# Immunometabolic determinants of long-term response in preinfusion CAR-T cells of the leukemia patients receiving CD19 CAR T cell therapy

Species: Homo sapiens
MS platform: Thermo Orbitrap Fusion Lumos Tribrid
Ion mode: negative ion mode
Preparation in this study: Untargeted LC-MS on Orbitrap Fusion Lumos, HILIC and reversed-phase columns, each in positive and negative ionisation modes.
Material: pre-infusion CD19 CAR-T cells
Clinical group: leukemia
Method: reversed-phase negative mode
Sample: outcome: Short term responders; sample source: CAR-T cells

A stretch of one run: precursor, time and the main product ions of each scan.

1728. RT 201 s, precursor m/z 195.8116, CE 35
strong (>30%): 160.842
medium (5-30%): 195.811 113.021
weak (<5%): 89.021 112.015 114.027 88.048

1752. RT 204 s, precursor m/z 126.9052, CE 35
strong (>30%): 126.905
weak (<5%): 83.050 55.019 84.009 95.077 52.035 52.047 76.058 50.010 92.113

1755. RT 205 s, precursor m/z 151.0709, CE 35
strong (>30%): 88.067 106.077 86.051 151.070
medium (5-30%): 107.050
weak (<5%): 109.040 133.059 118.899

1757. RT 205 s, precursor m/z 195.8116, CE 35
strong (>30%): 160.842
medium (5-30%): 195.811 113.021 89.021
weak (<5%): 88.015 114.027

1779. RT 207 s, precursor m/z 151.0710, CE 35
strong (>30%): 88.067 106.077 86.051 151.070
weak (<5%): 88.988 107.050

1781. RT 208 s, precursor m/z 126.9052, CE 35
strong (>30%): 126.904
weak (<5%): 83.050 55.019 122.878 115.859

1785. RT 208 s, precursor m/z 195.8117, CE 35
strong (>30%): 160.842
medium (5-30%): 195.811 113.021 114.027
weak (<5%): 89.021 88.048

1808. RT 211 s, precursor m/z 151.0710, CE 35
strong (>30%): 88.067 106.077 151.070 86.051
medium (5-30%): 88.988
weak (<5%): 109.040 123.045

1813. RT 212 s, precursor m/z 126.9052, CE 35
strong (>30%): 126.905
weak (<5%): 83.050 71.014 64.929 80.927

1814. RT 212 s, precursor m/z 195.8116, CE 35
strong (>30%): 160.842
medium (5-30%): 195.811 113.021 114.027 89.021
weak (<5%): 112.014

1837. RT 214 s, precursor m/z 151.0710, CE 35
strong (>30%): 88.067 106.077 151.070
medium (5-30%): 86.051
weak (<5%): 88.988 133.060

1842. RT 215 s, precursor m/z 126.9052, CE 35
strong (>30%): 126.905
weak (<5%): 83.050 55.019 86.968 71.034

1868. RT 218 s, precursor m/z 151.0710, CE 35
strong (>30%): 88.067 106.077 151.070 86.051
medium (5-30%): 88.988 107.050
weak (<5%): 133.060 82.029

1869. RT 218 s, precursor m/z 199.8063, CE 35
strong (>30%): 162.838 164.835 199.804
medium (5-30%): 114.951 93.909 115.951 109.903 98.956 110.910 143.946

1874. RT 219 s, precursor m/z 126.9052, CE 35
strong (>30%): 126.905
weak (<5%): 83.050 55.019 89.955

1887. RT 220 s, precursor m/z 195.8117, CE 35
strong (>30%): 160.842
medium (5-30%): 195.811 113.021
weak (<5%): 89.021 114.027 112.015 158.846

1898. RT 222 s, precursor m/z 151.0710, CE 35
strong (>30%): 88.067 106.077 86.051
medium (5-30%): 151.070
weak (<5%): 88.988 107.050

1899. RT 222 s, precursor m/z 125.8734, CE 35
strong (>30%): 125.873
medium (5-30%): 123.073 65.934

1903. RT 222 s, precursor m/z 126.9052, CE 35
strong (>30%): 126.905
weak (<5%): 55.019 83.050 51.928

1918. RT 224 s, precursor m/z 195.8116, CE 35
strong (>30%): 160.841 195.810
medium (5-30%): 113.021 114.027
weak (<5%): 89.021

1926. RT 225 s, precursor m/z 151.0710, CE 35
strong (>30%): 88.067 106.077 151.070 86.051
weak (<5%): 109.040 88.988

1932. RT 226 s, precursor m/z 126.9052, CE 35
strong (>30%): 126.905
weak (<5%): 55.019 124.950 64.026 83.050 123.140 93.102 50.075

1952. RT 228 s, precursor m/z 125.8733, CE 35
strong (>30%): 125.873 50.714 103.345 50.785 87.192
medium (5-30%): 122.631 107.197

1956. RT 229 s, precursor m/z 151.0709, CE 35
strong (>30%): 88.067 106.077 86.051 151.070
weak (<5%): 107.050 88.988

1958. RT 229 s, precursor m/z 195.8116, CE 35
strong (>30%): 160.842
medium (5-30%): 195.811 113.021 114.027
weak (<5%): 89.021 112.015

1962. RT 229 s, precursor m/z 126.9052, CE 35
strong (>30%): 126.905
weak (<5%): 55.019 83.050 50.039 67.900

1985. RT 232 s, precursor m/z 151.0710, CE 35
strong (>30%): 88.067 106.077 86.051 151.070
weak (<5%): 88.987

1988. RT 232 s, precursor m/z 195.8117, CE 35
strong (>30%): 160.842 113.021
medium (5-30%): 89.021 114.027 195.810 88.048 88.015 112.015 87.042 60.053

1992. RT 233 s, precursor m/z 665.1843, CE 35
strong (>30%): 665.181 96.969 346.055
medium (5-30%): 318.119 158.925 176.935 134.047 408.010 272.956 220.142

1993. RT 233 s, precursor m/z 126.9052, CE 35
strong (>30%): 126.905
weak (<5%): 55.019 83.050 86.104

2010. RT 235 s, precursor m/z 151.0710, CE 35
strong (>30%): 88.067 106.077 151.070
medium (5-30%): 86.051
weak (<5%): 107.050

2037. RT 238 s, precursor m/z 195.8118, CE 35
strong (>30%): 160.842
medium (5-30%): 195.811 113.021
weak (<5%): 114.027 130.992 89.021

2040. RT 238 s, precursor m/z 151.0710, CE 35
strong (>30%): 88.067 106.077 86.051 151.070
weak (<5%): 133.060

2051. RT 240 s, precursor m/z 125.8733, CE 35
strong (>30%): 125.873
medium (5-30%): 64.911

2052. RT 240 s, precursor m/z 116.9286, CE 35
strong (>30%): 100.925
medium (5-30%): 73.029
weak (<5%): 99.926

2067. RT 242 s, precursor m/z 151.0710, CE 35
strong (>30%): 88.067 106.077 151.070 86.051
weak (<5%): 107.050 133.060

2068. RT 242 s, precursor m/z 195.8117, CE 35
strong (>30%): 160.842
medium (5-30%): 195.811
weak (<5%): 113.021 112.015

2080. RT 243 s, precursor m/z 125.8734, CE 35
strong (>30%): 125.873 61.907
medium (5-30%): 73.890 65.069

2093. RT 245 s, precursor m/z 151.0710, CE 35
strong (>30%): 88.067 106.077 151.070 86.051

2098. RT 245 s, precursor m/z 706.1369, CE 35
strong (>30%): 96.970 706.141 346.058 359.076
medium (5-30%): 158.927 408.014 261.098 134.048 176.937 272.959

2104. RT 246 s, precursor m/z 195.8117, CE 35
strong (>30%): 160.842
medium (5-30%): 195.811
weak (<5%): 113.021 114.027 89.021

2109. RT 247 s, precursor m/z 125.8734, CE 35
strong (>30%): 125.873 64.019
medium (5-30%): 61.982

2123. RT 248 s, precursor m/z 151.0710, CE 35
strong (>30%): 88.067 106.077 151.070 86.051
weak (<5%): 123.045

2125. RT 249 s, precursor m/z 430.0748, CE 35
strong (>30%): 266.007 220.001 126.936 222.017
medium (5-30%): 238.012 127.944 82.946 176.012 217.986 173.996

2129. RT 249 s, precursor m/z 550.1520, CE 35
strong (>30%): 386.083
medium (5-30%): 220.001 126.936
weak (<5%): 384.068 217.985 369.057 325.067 173.996 176.012 238.012

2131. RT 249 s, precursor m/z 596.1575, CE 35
strong (>30%): 386.083 266.007 220.001
medium (5-30%): 238.012 126.936 222.017 384.067 176.012 82.946 217.986

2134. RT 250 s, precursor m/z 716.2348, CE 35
strong (>30%): 387.090 386.087
medium (5-30%): 220.003 126.937
weak (<5%): 507.168 326.073 82.947 387.059 143.939 238.014

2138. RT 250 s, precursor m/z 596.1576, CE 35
strong (>30%): 387.086 386.083 266.007
medium (5-30%): 220.001 267.009 126.936 221.004 222.017 82.946 355.102

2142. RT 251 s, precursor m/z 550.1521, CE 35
strong (>30%): 387.086 386.083
medium (5-30%): 403.087 221.008 165.075 310.021 415.109 385.068 487.251 295.031

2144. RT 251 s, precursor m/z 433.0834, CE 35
strong (>30%): 251.016 387.076 202.995 205.010 174.989 223.010
medium (5-30%): 343.086 192.999 341.072 102.933

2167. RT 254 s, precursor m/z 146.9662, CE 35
strong (>30%): 61.988
medium (5-30%): 58.959 102.948 56.943
weak (<5%): 59.013 102.932

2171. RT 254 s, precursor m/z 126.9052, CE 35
strong (>30%): 126.905
weak (<5%): 83.050 55.019 76.957 121.004 66.010 123.975

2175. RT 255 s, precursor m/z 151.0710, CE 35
strong (>30%): 88.067 106.077 151.070
medium (5-30%): 86.051

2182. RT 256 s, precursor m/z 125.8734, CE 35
strong (>30%): 125.873 67.034 112.094

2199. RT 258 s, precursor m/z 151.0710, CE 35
strong (>30%): 88.067 106.077 86.051 151.070
weak (<5%): 107.050 109.040 123.056 123.045

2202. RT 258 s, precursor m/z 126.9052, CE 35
strong (>30%): 126.904
medium (5-30%): 65.998
weak (<5%): 83.050 55.926 50.020

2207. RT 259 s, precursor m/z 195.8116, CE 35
strong (>30%): 160.842 195.810
medium (5-30%): 89.021 113.021 130.992 114.027 125.945 150.990
weak (<5%): 154.870 188.106

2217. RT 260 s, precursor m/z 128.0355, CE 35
strong (>30%): 128.035
medium (5-30%): 56.973

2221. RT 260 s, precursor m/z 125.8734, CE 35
strong (>30%): 65.998 125.873
medium (5-30%): 52.935 94.001

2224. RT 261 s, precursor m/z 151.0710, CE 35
strong (>30%): 88.067 106.077 86.051
medium (5-30%): 151.070

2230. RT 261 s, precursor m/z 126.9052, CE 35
strong (>30%): 126.905
medium (5-30%): 83.050
weak (<5%): 82.061 72.876 100.904 74.085 118.039

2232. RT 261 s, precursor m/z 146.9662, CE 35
strong (>30%): 61.988
medium (5-30%): 58.959 102.948 56.943
weak (<5%): 100.933 59.013 118.966

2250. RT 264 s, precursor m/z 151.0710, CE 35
strong (>30%): 88.067 106.077 86.051 151.070
weak (<5%): 107.050

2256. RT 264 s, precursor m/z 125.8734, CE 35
strong (>30%): 125.873 98.025 90.858

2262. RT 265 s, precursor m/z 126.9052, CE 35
strong (>30%): 126.905
weak (<5%): 83.050 78.062 72.038 113.927 111.118 53.004 64.063

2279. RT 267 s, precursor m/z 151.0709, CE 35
strong (>30%): 88.067 106.077 86.051 151.071

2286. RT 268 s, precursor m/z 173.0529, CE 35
strong (>30%): 173.052 146.070
medium (5-30%): 104.062 106.077
weak (<5%): 144.054 111.081

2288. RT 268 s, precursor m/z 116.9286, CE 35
strong (>30%): 99.925 116.928
medium (5-30%): 73.029

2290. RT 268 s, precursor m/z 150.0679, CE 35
strong (>30%): 87.063 105.074 150.067 85.048
medium (5-30%): 88.067 106.077 86.051
weak (<5%): 132.056

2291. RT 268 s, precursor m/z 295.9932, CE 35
strong (>30%): 205.997 203.982 207.005 158.989
medium (5-30%): 89.941 250.995 161.894 161.004 204.990 159.997

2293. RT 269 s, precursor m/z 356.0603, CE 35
strong (>30%): 356.059 205.997 203.981 280.020
medium (5-30%): 235.027 158.988 223.000 161.004
weak (<5%): 207.005 89.941

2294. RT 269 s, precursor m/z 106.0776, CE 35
strong (>30%): 106.077
weak (<5%): 88.067 86.051

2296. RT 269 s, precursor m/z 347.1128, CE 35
strong (>30%): 173.052 151.070
medium (5-30%): 347.112 106.077 146.070 88.067

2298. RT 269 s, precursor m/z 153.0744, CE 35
strong (>30%): 88.067 106.077 108.082 153.075 90.071 86.051
weak (<5%): 135.064

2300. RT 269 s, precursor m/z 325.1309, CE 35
strong (>30%): 173.052
medium (5-30%): 151.071 106.077 146.070
weak (<5%): 88.067

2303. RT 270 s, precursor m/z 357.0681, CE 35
strong (>30%): 357.067 267.081
medium (5-30%): 104.062 106.077 223.000 339.057 312.074 265.065 178.007 196.017

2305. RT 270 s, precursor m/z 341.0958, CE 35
strong (>30%): 341.095 207.027 278.091 323.084
medium (5-30%): 151.070 88.067 106.077 249.093 189.026 178.029

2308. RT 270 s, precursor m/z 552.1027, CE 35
strong (>30%): 356.060 552.101 205.997
medium (5-30%): 280.021 379.049 223.000
weak (<5%): 203.982 173.052

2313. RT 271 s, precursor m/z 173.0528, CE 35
strong (>30%): 173.052 146.070
medium (5-30%): 106.077 104.062
weak (<5%): 144.054 111.081

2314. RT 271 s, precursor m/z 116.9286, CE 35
strong (>30%): 99.925 116.928
medium (5-30%): 73.029

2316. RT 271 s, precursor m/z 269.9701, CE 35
strong (>30%): 99.925 233.993 135.902
medium (5-30%): 189.000 118.899 103.912 119.907 100.934 269.970 88.067

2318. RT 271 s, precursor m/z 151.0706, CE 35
strong (>30%): 88.067 106.077 151.070 86.051

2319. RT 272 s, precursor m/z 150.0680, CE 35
strong (>30%): 87.063 105.074 150.067 85.048
medium (5-30%): 88.067 106.077 86.051
weak (<5%): 132.057

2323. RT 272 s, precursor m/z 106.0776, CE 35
strong (>30%): 106.077
medium (5-30%): 65.014
weak (<5%): 88.067 101.959 66.919 55.924 56.977

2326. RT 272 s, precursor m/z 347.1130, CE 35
strong (>30%): 173.052 151.070
medium (5-30%): 347.112 146.070 106.077 88.067

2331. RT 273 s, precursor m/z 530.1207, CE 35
strong (>30%): 356.059
medium (5-30%): 205.997 280.020 356.035 203.982 124.126 75.908 222.998 291.992 151.071

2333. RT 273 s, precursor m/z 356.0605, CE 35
strong (>30%): 356.059 205.997 280.020 203.981
medium (5-30%): 235.027 158.989 161.004 89.941 223.000
weak (<5%): 159.997

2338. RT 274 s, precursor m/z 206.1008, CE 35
strong (>30%): 92.058 188.091 96.033 206.101
medium (5-30%): 125.873 148.048 160.842
weak (<5%): 57.046 165.075 95.025

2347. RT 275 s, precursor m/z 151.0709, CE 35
strong (>30%): 88.067 106.077 151.071 86.051
weak (<5%): 133.060

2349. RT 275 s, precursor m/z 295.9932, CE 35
strong (>30%): 205.997 203.982 207.005 158.989
medium (5-30%): 89.941 250.995 162.012 159.997 101.941 204.990

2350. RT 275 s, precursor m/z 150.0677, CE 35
strong (>30%): 87.063 105.074 150.067
medium (5-30%): 85.048 106.077 88.067 86.051 67.929
weak (<5%): 131.926 106.066

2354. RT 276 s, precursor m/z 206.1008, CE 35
strong (>30%): 127.870 125.873 101.940 162.838
medium (5-30%): 189.094 73.946 117.935 162.982 93.062 118.993

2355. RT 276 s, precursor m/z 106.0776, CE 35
strong (>30%): 106.077
medium (5-30%): 58.025 50.214

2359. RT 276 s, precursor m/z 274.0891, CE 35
strong (>30%): 206.101 188.090 92.058
medium (5-30%): 148.048 96.033 133.089 68.019 73.998

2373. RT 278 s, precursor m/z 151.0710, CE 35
strong (>30%): 88.067 106.077 86.051 151.071
weak (<5%): 133.060

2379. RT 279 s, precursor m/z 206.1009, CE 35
strong (>30%): 125.873
medium (5-30%): 160.842 92.058 188.090 96.032 161.849 206.101

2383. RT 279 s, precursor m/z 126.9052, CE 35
strong (>30%): 126.905
medium (5-30%): 83.050
weak (<5%): 85.029 55.019 89.085 88.899

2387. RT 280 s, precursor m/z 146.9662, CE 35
strong (>30%): 61.988
medium (5-30%): 58.959 102.948
weak (<5%): 56.943 59.013

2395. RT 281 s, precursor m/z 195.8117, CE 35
strong (>30%): 160.842
medium (5-30%): 195.811 130.992 113.021
weak (<5%): 89.021 99.095 88.048

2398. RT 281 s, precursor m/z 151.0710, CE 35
strong (>30%): 88.067 106.077 86.051 151.071
